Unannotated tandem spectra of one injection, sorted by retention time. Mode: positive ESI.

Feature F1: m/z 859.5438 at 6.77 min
high (over 50%) at m/z 859.543.
low (up to 15%) at m/z 495.299, 697.490, 857.608.

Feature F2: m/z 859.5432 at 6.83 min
high (over 50%) at m/z 859.543.
low (up to 15%) at m/z 437.180.

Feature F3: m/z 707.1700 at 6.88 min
high (over 50%) at m/z 707.170.
low (up to 15%) at m/z 194.985, 223.048, 225.033, 284.997, 285.996, 299.051, 301.046, 355.062, 356.061, 357.059, 361.016, 537.489, 705.459.

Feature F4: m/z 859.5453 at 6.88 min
high (over 50%) at m/z 859.542.
low (up to 15%) at m/z 226.939, 857.188.

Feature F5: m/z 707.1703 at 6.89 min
high (over 50%) at m/z 707.171.
low (up to 15%) at m/z 223.047, 286.995, 299.052, 300.051, 301.047, 355.062, 356.060, 357.058, 358.061, 359.017, 360.022, 361.016, 537.487.

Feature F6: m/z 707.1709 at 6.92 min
high (over 50%) at m/z 707.170.
low (up to 15%) at m/z 223.046, 225.037, 299.049, 300.049, 301.048, 355.062, 356.064, 357.059, 359.019, 361.020, 431.082, 537.488, 646.463.

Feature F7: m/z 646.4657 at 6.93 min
high (over 50%) at m/z 646.465.
low (up to 15%) at m/z 194.984, 422.211, 453.389, 479.219, 517.310, 523.468, 534.340, 535.347, 643.413, 643.450, 644.015, 644.527.

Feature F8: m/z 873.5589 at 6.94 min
high (over 50%) at m/z 873.559.
low (up to 15%) at m/z 646.465, 871.565.

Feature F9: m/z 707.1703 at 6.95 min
high (over 50%) at m/z 707.170.
low (up to 15%) at m/z 223.046, 224.046, 225.044, 284.997, 299.049, 301.051, 355.059, 356.060, 357.060, 361.018, 537.485, 538.491, 646.467.

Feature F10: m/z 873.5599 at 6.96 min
high (over 50%) at m/z 873.559.
low (up to 15%) at m/z 646.464, 647.481.

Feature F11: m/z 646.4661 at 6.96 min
high (over 50%) at m/z 646.466.
low (up to 15%) at m/z 107.941, 120.938, 194.986, 404.200, 422.212, 453.388, 517.316, 523.468, 524.481, 534.340, 535.341, 536.350, 551.500.

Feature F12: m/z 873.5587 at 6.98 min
high (over 50%) at m/z 873.558.
low (up to 15%) at m/z 873.437.

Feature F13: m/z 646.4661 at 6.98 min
high (over 50%) at m/z 646.466.
low (up to 15%) at m/z 194.984, 284.799, 422.211, 453.388, 517.310, 523.469, 534.337, 535.338, 536.348, 643.486, 644.016, 644.423, 644.533.

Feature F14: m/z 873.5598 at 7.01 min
high (over 50%) at m/z 873.559.
low (up to 15%) at m/z 646.465, 870.581.

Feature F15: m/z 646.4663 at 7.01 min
high (over 50%) at m/z 646.465.
low (up to 15%) at m/z 194.984, 404.199, 453.393, 517.303, 523.471, 524.460, 534.338, 535.347, 536.352, 643.425, 644.012.

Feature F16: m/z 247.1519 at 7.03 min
high (over 50%) at m/z 124.061.
mid (15 to 50%) at m/z 148.064.
low (up to 15%) at m/z 67.004, 70.032, 83.029, 98.028, 107.032, 120.054, 125.063, 149.066, 154.051, 165.092, 189.093.

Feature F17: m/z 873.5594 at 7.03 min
high (over 50%) at m/z 873.560.
low (up to 15%) at m/z 95.058, 646.467.

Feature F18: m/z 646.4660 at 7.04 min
high (over 50%) at m/z 646.466.
low (up to 15%) at m/z 194.985, 534.340, 535.347, 644.019.

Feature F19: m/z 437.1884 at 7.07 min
high (over 50%) at m/z 437.188.
low (up to 15%) at m/z 184.869, 211.125, 229.136, 397.179, 435.222, 435.378.

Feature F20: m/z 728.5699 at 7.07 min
high (over 50%) at m/z 276.256.
mid (15 to 50%) at m/z 194.985, 259.226, 272.245, 277.258, 368.308, 530.490.
low (up to 15%) at m/z 294.266, 338.295, 531.494, 532.503, 548.502, 549.504, 710.558.

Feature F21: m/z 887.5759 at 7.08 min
high (over 50%) at m/z 887.575.
low (up to 15%) at m/z 300.247, 426.418, 723.494, 750.549.

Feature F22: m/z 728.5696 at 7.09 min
high (over 50%) at m/z 276.255.
mid (15 to 50%) at m/z 194.984, 272.243, 277.261, 530.492.
low (up to 15%) at m/z 259.229, 294.270, 338.295, 368.306, 531.493, 537.482, 548.501, 549.500, 685.438.

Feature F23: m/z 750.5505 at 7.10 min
high (over 50%) at m/z 750.553.
low (up to 15%) at m/z 194.986, 198.956, 353.145.

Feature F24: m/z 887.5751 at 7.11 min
high (over 50%) at m/z 887.574.
low (up to 15%) at m/z 645.343.

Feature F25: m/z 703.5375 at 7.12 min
high (over 50%) at m/z 369.256.
mid (15 to 50%) at m/z 109.000, 123.091, 127.014, 145.026, 207.193, 225.205, 299.247, 370.259, 387.266.
low (up to 15%) at m/z 84.997, 95.056, 109.075, 137.108.

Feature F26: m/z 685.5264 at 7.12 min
high (over 50%) at m/z 299.246, 369.256.
mid (15 to 50%) at m/z 95.056, 109.001, 127.013, 300.249, 327.244, 370.258, 395.161, 500.194.
low (up to 15%) at m/z 109.071, 111.089, 312.293, 501.193.

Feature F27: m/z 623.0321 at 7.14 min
high (over 50%) at m/z 540.004, 623.031.
mid (15 to 50%) at m/z 393.964, 455.982, 475.988, 477.986, 558.014.
low (up to 15%) at m/z 289.931, 331.944, 351.950, 413.971, 415.967, 457.980, 541.009.

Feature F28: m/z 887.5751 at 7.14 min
high (over 50%) at m/z 887.575.
low (up to 15%) at m/z 194.983, 645.345, 646.345.

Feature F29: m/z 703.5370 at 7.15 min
high (over 50%) at m/z 145.026, 369.257.
mid (15 to 50%) at m/z 81.038, 95.056, 109.001, 109.074, 123.092, 127.014, 207.192, 225.203, 243.217, 299.248, 370.260, 387.266.

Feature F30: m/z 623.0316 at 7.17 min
high (over 50%) at m/z 540.004, 623.031.
mid (15 to 50%) at m/z 393.964, 455.983, 475.989, 477.985, 558.015.
low (up to 15%) at m/z 289.930, 331.944, 351.952, 413.970, 415.966, 457.980, 541.005.

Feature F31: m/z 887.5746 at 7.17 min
high (over 50%) at m/z 887.575.
low (up to 15%) at m/z 369.253.

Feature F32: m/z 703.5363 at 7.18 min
high (over 50%) at m/z 369.254.
mid (15 to 50%) at m/z 109.001, 109.074, 111.088, 127.014, 137.109, 145.027, 207.195, 225.205, 299.248, 370.261, 387.267.
low (up to 15%) at m/z 95.055, 151.126.

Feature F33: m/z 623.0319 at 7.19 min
high (over 50%) at m/z 540.003, 623.032.
mid (15 to 50%) at m/z 393.964, 455.983, 475.991, 477.986, 558.015.
low (up to 15%) at m/z 289.932, 331.944, 351.950, 413.971, 415.967, 457.979, 541.008.

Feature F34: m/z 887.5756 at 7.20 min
high (over 50%) at m/z 887.575.
low (up to 15%) at m/z 645.346, 646.347, 725.514.

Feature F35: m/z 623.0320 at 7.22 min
high (over 50%) at m/z 540.004, 623.031.
mid (15 to 50%) at m/z 393.963, 455.983, 475.991, 477.986, 558.015.
low (up to 15%) at m/z 289.930, 331.944, 351.951, 413.971, 415.966, 457.975, 541.006.

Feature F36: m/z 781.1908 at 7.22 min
high (over 50%) at m/z 781.189.
low (up to 15%) at m/z 223.045, 224.046, 225.029, 299.050, 300.050, 301.049, 355.063, 356.062, 357.057, 359.018, 361.017, 371.096, 431.085.

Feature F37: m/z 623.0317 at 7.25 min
high (over 50%) at m/z 540.004, 623.031.
mid (15 to 50%) at m/z 393.964, 413.971, 415.967, 455.983, 475.989, 477.985, 558.015.
low (up to 15%) at m/z 289.931, 331.944, 351.950, 353.947, 541.005.

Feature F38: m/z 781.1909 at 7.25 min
high (over 50%) at m/z 781.191.
low (up to 15%) at m/z 223.047, 225.027, 299.050, 300.054, 301.047, 355.061, 356.062, 357.060, 359.020, 361.017, 371.094, 373.089, 431.083.

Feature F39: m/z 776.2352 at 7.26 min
high (over 50%) at m/z 355.061.
mid (15 to 50%) at m/z 223.047, 225.026, 284.997, 299.050, 356.062, 357.059, 359.021, 371.092, 429.083.
low (up to 15%) at m/z 266.987, 281.039, 372.095, 430.083.

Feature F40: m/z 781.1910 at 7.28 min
high (over 50%) at m/z 781.190.
low (up to 15%) at m/z 223.047, 284.994, 286.001, 299.051, 300.051, 301.049, 355.062, 356.062, 357.059, 359.021, 361.019, 371.092, 373.092.

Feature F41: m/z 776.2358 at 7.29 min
high (over 50%) at m/z 355.062.
mid (15 to 50%) at m/z 223.047, 281.040, 284.998, 299.051, 356.062, 357.060, 359.019, 371.094, 429.083.
low (up to 15%) at m/z 225.028, 300.053, 341.008, 361.018.

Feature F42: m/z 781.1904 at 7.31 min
high (over 50%) at m/z 781.192.
low (up to 15%) at m/z 167.034, 223.049, 281.040, 284.995, 299.050, 300.057, 355.064, 356.062, 357.064, 358.061, 359.026, 360.021, 373.090.

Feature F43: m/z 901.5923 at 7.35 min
high (over 50%) at m/z 901.587.

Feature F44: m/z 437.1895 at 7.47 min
high (over 50%) at m/z 437.189.
low (up to 15%) at m/z 114.102, 184.871, 229.136, 267.104, 326.197.

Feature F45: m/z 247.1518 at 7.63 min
high (over 50%) at m/z 124.061.
mid (15 to 50%) at m/z 148.064.
low (up to 15%) at m/z 83.028, 107.033, 120.054, 125.063, 134.061, 149.065, 154.051, 165.092, 166.096, 189.094, 193.066.

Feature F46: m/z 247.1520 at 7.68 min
high (over 50%) at m/z 124.061.
mid (15 to 50%) at m/z 148.063.
low (up to 15%) at m/z 70.033, 83.028, 98.029, 107.032, 120.055, 125.067, 154.050, 165.092, 189.094.

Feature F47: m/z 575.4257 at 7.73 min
high (over 50%) at m/z 575.426.
low (up to 15%) at m/z 190.883, 237.087, 437.185, 463.298, 572.506, 573.412.

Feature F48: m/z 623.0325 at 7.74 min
high (over 50%) at m/z 540.004, 623.032.
mid (15 to 50%) at m/z 393.965, 413.972, 455.982, 475.989, 477.986, 558.016.
low (up to 15%) at m/z 289.933, 331.945, 351.951, 415.967, 457.979, 541.008.

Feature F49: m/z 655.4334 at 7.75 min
high (over 50%) at m/z 460.289, 655.434.
mid (15 to 50%) at m/z 445.265, 461.293.
low (up to 15%) at m/z 244.117, 269.231, 283.255, 311.282, 446.266, 447.275, 467.399.

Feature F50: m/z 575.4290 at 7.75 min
high (over 50%) at m/z 575.426.
low (up to 15%) at m/z 184.869, 463.295, 572.511, 573.493.

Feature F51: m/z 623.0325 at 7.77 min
high (over 50%) at m/z 540.004, 623.032.
mid (15 to 50%) at m/z 393.963, 455.982, 475.990, 477.985, 558.015.
low (up to 15%) at m/z 269.926, 331.944, 351.953, 413.973, 415.967, 457.977, 541.008.

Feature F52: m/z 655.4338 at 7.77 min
high (over 50%) at m/z 460.290, 655.432.
mid (15 to 50%) at m/z 445.268, 461.293.
low (up to 15%) at m/z 158.945, 184.871, 244.112, 268.942, 269.238, 283.251, 297.267, 311.288, 446.274, 462.300.

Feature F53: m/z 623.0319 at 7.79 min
high (over 50%) at m/z 540.004, 623.033.
mid (15 to 50%) at m/z 393.963, 455.983, 475.991, 477.986, 558.014.
low (up to 15%) at m/z 289.931, 331.945, 351.950, 413.972, 415.967, 457.976, 541.006.

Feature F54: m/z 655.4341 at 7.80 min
high (over 50%) at m/z 460.291, 655.434.
mid (15 to 50%) at m/z 445.265, 461.297.
low (up to 15%) at m/z 194.985, 283.251, 311.283, 417.237, 446.270, 462.301, 537.485.

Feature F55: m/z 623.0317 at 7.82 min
high (over 50%) at m/z 540.003, 623.032.
mid (15 to 50%) at m/z 393.964, 413.969, 455.984, 475.990, 477.986, 558.015.
low (up to 15%) at m/z 331.944, 351.953, 411.973, 415.966, 457.978, 541.008.

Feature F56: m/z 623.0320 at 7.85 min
high (over 50%) at m/z 540.003, 623.031.
mid (15 to 50%) at m/z 393.964, 455.984, 475.989, 477.986, 558.014.
low (up to 15%) at m/z 289.931, 331.945, 351.951, 413.968, 415.966, 457.976, 541.006.

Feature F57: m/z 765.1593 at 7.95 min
high (over 50%) at m/z 765.157.
mid (15 to 50%) at m/z 299.051.
low (up to 15%) at m/z 158.941, 223.044, 225.028, 226.937, 284.994, 301.047, 355.062, 356.062, 357.058, 358.056, 359.029, 373.086.

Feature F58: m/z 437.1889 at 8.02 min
high (over 50%) at m/z 437.189.
low (up to 15%) at m/z 184.865, 193.062, 209.061, 235.080, 303.112, 435.193, 435.218.

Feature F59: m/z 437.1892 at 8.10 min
high (over 50%) at m/z 437.187.
low (up to 15%) at m/z 90.949, 179.048, 183.131, 193.064, 229.141, 237.098, 267.094, 303.106, 371.156, 395.150, 435.190, 435.267.

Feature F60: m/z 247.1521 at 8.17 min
high (over 50%) at m/z 124.062.
mid (15 to 50%) at m/z 148.063.
low (up to 15%) at m/z 66.000, 83.028, 107.033, 125.063, 165.096, 189.095.

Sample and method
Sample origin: Micrococcus sp.
Mass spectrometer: impact HD
Sample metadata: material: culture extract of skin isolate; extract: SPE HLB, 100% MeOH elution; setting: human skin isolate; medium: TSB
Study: Human Skin Microbiome Isolates
